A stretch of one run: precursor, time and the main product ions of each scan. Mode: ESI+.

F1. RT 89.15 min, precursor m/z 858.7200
mass/charge: 183.9897; 594.6172; 799.6995; 800.7445; 840.7455; 841.6941; 849.3424
RA: 100; 2; 3; 3; 7; 5; 3

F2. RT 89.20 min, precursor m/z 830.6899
mass/charge: 183.9901; 478.5752; 529.7520; 573.9948; 760.7314; 770.5756; 771.4739; 772.6171; 795.7911; 812.5126; 813.5656
RA: 100; 2; 2; 2; 3; 7; 4; 4; 2; 16; 8

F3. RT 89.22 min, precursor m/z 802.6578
mass/charge: 183.9890; 481.2202; 554.4902; 559.5790; 560.6501; 617.5344; 728.6779; 740.5684; 742.6897; 744.8829; 759.5404; 766.9825; 774.7422; 784.7827
RA: 100; 5; 5; 5; 5; 5; 6; 7; 14; 8; 17; 4; 5; 30

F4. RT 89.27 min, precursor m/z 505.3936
mass/charge: 351.3617; 379.4062; 421.2817; 428.5054; 431.2721; 445.1341; 446.0905; 447.2685; 460.2612; 463.2869; 464.2147; 487.3375; 488.3094; 496.9972
RA: 7; 7; 7; 9; 7; 31; 15; 25; 7; 11; 7; 100; 53; 34

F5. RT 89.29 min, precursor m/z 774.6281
mass/charge: 183.9977; 184.8335; 391.1831; 481.2581; 490.5047; 563.5898; 658.5918; 689.9460; 714.5366; 717.0233; 728.7671; 731.6731; 756.5544; 757.6379
RA: 100; 2; 3; 2; 2; 2; 2; 5; 13; 3; 3; 13; 17; 13

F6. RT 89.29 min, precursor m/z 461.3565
mass/charge: 109.0997; 137.9989; 149.0212; 161.9975; 179.0244; 181.0227; 195.0961; 206.9544; 207.9658; 222.9731; 223.9752; 224.9745; 403.2295; 459.1792
RA: 7; 20; 41; 11; 26; 6; 6; 6; 7; 100; 28; 12; 7; 14

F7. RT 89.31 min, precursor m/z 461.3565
mass/charge: 141.0870; 289.0834; 303.2717; 335.2877; 399.2635; 401.1160; 402.2420; 403.1921; 404.1400; 419.0334; 443.3928; 444.3246; 452.3630; 459.2357
RA: 13; 19; 26; 8; 9; 61; 12; 50; 15; 9; 100; 49; 27; 11

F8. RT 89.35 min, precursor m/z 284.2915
mass/charge: 167.0694; 182.0271; 185.9907; 196.0607; 199.0070; 206.0079; 224.0227; 238.2501; 239.2289; 241.2606; 242.0927; 248.2337; 266.2497; 267.1438
RA: 23; 11; 16; 24; 15; 15; 28; 38; 14; 33; 12; 28; 100; 92

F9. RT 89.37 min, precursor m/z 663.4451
mass/charge: 439.1971; 495.2592; 551.3203; 607.3821
RA: 14; 100; 68; 17

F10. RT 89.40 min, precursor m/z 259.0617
mass/charge: 139.0240; 145.1894; 156.9641; 161.1446; 175.1480; 177.1024; 199.1928; 200.0651; 201.1192; 203.1928; 217.0383; 231.1695; 241.2236; 242.1357
RA: 9; 8; 16; 17; 10; 8; 32; 11; 29; 19; 25; 22; 100; 27

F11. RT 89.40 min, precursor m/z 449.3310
mass/charge: 95.0848; 137.9988; 150.0244; 161.9980; 179.0237; 207.9613; 223.9907; 224.9756; 259.0565; 266.0035; 266.9820; 304.9410; 391.2333; 439.1930
RA: 24; 48; 28; 24; 60; 28; 26; 100; 26; 23; 96; 60; 26; 22

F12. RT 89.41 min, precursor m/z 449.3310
mass/charge: 140.9902; 179.0864; 291.1781; 365.2744; 389.0872; 390.2022; 391.1787; 403.4064; 405.4254; 407.9006; 413.2870; 431.3319; 432.3480; 440.5183
RA: 14; 10; 15; 7; 77; 9; 66; 12; 15; 12; 20; 100; 22; 7

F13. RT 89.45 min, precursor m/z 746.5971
mass/charge: 183.9827; 547.2952; 605.5470; 683.3892; 685.6184; 686.4739; 687.6527; 688.6674; 703.4209; 704.4912; 710.5502; 728.1100; 728.7936; 729.5812
RA: 100; 22; 26; 2; 2; 6; 3; 2; 7; 2; 4; 10; 7; 11

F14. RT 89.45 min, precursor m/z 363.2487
mass/charge: 95.0843; 133.0847; 149.0212; 220.9437; 222.9727; 242.9413; 251.0436; 262.9905; 264.9960; 266.9979; 302.9736; 305.0371; 307.1040; 320.9618
RA: 11; 11; 51; 48; 22; 83; 17; 60; 18; 68; 12; 100; 18; 14

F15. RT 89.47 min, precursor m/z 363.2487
mass/charge: 99.0937; 149.0038; 195.1838; 247.0833; 265.1918; 275.1661; 283.1844; 303.0200; 304.9833; 307.2031; 321.1944; 327.2403; 345.2415; 346.3310
RA: 29; 14; 10; 100; 18; 4; 4; 42; 21; 7; 4; 6; 50; 10

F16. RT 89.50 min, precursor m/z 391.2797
mass/charge: 71.1046; 113.0713; 148.9719; 167.0109; 261.0405; 279.1448; 329.3695; 331.0287; 373.2282
RA: 8; 31; 96; 19; 26; 100; 2; 4; 10

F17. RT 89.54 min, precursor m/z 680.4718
mass/charge: 311.2020; 568.4201; 583.5988; 595.1774; 617.4122; 620.4512; 622.1398; 624.4644; 635.5408; 636.4728; 645.5413; 661.9151; 662.6150; 663.5242
RA: 14; 9; 8; 26; 10; 51; 32; 46; 12; 9; 21; 20; 71; 100

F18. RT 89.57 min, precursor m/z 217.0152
mass/charge: 111.0427; 114.0899; 115.0490; 115.9226; 155.0681; 157.0948; 157.9325; 158.0108; 158.9454; 173.0784; 175.9824; 177.0064; 199.0951; 217.0150
RA: 3; 3; 1; 2; 11; 4; 10; 2; 9; 8; 2; 1; 2; 100

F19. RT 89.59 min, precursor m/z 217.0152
mass/charge: 89.1118; 111.0614; 114.9501; 118.0906; 155.1362; 157.1047; 157.9974; 173.0802; 174.0853; 176.0075; 183.1755; 189.0574; 199.0928; 200.0603
RA: 6; 5; 3; 4; 24; 100; 16; 27; 5; 33; 7; 12; 40; 3

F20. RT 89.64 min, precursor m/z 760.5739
mass/charge: 184.0037; 281.1331; 282.0928; 503.1685; 504.1588; 505.2325; 547.4060; 700.1921; 702.1882; 703.0190; 741.5103; 742.6953; 743.5310; 751.8807
RA: 100; 7; 4; 3; 5; 7; 9; 6; 4; 3; 3; 7; 11; 3

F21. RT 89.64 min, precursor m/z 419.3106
mass/charge: 109.1001; 135.0786; 149.0212; 190.0998; 205.9570; 207.9722; 222.9761; 275.9683; 318.9637; 333.3812; 359.0396; 360.8338; 361.0081; 361.1686
RA: 6; 26; 100; 6; 8; 8; 5; 12; 19; 5; 9; 52; 7; 8

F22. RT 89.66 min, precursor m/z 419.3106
mass/charge: 127.0559; 148.9491; 261.2263; 275.0862; 289.1726; 293.0977; 359.2052; 360.0392; 361.1481; 373.3517; 377.1508; 401.3513; 402.3023; 410.4771
RA: 51; 11; 3; 100; 4; 30; 17; 3; 8; 3; 5; 28; 13; 3

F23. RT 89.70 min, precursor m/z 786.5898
mass/charge: 184.0578; 507.3885; 626.8076; 646.4436; 702.2834; 712.7915; 726.5706; 727.5753; 728.5765; 751.6869; 764.9183; 767.7841; 768.7104; 769.5574
RA: 100; 6; 7; 7; 6; 8; 20; 23; 10; 7; 6; 6; 21; 15

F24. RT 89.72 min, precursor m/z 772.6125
mass/charge: 184.0084; 525.2786; 579.5261; 616.6819; 631.5530; 649.5908; 663.5969; 691.1316; 712.9041; 714.5248; 727.5079; 729.5779; 754.3907; 755.6619
RA: 100; 4; 5; 7; 12; 5; 7; 5; 14; 5; 6; 26; 18; 10

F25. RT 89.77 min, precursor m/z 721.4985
mass/charge: 183.9800; 185.0813; 485.4842; 595.3407; 604.6821; 636.0983; 661.5952; 662.9969; 663.7045; 679.5956; 685.4855; 702.8131; 703.5824; 704.4774
RA: 100; 13; 6; 9; 7; 9; 28; 17; 5; 12; 12; 10; 45; 15

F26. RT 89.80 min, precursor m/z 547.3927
mass/charge: 95.0842; 109.1003; 121.0624; 133.0842; 134.0874; 165.0883; 166.0917; 193.0099; 205.9605; 263.0146; 291.2290; 292.2318; 305.1339; 467.2120
RA: 3; 2; 3; 11; 2; 3; 3; 15; 3; 9; 3; 3; 100; 5

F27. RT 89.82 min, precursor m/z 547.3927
mass/charge: 305.1060; 323.1340; 361.3123; 417.2180; 433.9099; 435.2429; 487.2435; 488.5032; 489.1719; 504.2092; 511.5117; 529.4639; 530.4645; 538.7709
RA: 100; 27; 3; 6; 4; 49; 13; 4; 13; 3; 3; 35; 50; 4

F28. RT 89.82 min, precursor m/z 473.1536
mass/charge: 103.0737; 116.9666; 123.0788; 195.0332; 207.0950; 207.9595; 237.0798; 263.0413; 305.0896; 319.1035; 320.9622; 361.1509; 363.1706; 417.2133
RA: 5; 29; 5; 100; 5; 7; 22; 5; 18; 8; 14; 75; 5; 70

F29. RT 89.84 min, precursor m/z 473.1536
mass/charge: 217.1210; 237.0402; 363.1039; 385.3687; 388.2477; 413.0052; 414.0057; 415.1107; 417.3270; 429.9489; 431.2572; 454.5193; 455.4053; 456.2671
RA: 6; 60; 9; 9; 8; 24; 7; 15; 100; 8; 5; 12; 34; 17

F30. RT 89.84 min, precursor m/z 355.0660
mass/charge: 103.0741; 104.0774; 119.0688; 141.9938; 183.0202; 199.0703; 266.9956; 268.9745; 285.0059; 294.9170; 339.0345; 355.0655
RA: 31; 3; 3; 2; 4; 2; 21; 4; 100; 2; 3; 74

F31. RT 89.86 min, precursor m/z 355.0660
mass/charge: 103.0373; 104.0566; 175.0690; 193.1571; 255.2099; 266.9782; 281.1288; 284.9961; 295.1220; 296.1006; 309.3209; 336.1083; 337.2181; 338.3388
RA: 41; 7; 28; 7; 9; 100; 7; 7; 12; 14; 8; 26; 71; 13

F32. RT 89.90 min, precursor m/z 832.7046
mass/charge: 184.0100; 185.0501; 355.0583; 594.6127; 745.5790; 747.6323; 748.8656; 772.6028; 773.6606; 774.9761; 808.0612; 814.8104; 815.6821; 823.4779
RA: 100; 4; 6; 4; 7; 4; 4; 5; 12; 6; 4; 8; 6; 4

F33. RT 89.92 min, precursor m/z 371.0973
mass/charge: 104.9910; 106.0849; 111.0425; 116.9665; 129.0532; 133.0843; 149.0429; 195.0332; 266.9955; 283.0446; 285.0058; 285.9019; 301.0566; 355.0651
RA: 15; 17; 8; 10; 10; 13; 21; 66; 20; 6; 100; 6; 8; 94

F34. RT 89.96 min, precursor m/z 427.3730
mass/charge: 95.0848; 101.0585; 109.1001; 111.0426; 121.0995; 129.0529; 139.1104; 185.1145; 206.9632; 234.1090; 295.1467; 300.9502; 312.9162; 353.1898
RA: 4; 56; 5; 100; 5; 45; 4; 6; 5; 4; 4; 6; 11; 6

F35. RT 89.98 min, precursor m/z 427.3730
mass/charge: 110.9921; 128.9985; 141.0691; 185.1583; 269.1711; 287.3037; 297.2990; 315.2464; 367.1114; 369.2025; 409.2888; 410.3391
RA: 3; 12; 2; 4; 100; 22; 2; 7; 11; 3; 13; 7

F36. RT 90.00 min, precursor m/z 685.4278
mass/charge: 341.0992; 342.0707; 355.1119; 356.1718; 429.2018; 430.1096; 625.2515; 627.1134; 628.0054; 653.3754; 667.1644; 667.8455; 668.6168; 685.4285
RA: 1; 1; 2; 2; 9; 14; 2; 3; 1; 1; 6; 3; 2; 100

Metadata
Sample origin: Homo sapiens
Instrument: LTQ Orbitrap Velos
Study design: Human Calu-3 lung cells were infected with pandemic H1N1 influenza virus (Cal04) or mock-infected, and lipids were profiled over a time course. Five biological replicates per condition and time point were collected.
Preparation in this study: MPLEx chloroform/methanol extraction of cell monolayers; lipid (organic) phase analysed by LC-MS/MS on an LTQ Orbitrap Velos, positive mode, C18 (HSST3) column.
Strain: Calu-3
Treatment: pandemic H1N1 influenza virus (Cal04)
Method: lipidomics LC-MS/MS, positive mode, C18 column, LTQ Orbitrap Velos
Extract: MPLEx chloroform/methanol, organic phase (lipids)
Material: cultured lung cells, lipid extract
Time: 0 h
Data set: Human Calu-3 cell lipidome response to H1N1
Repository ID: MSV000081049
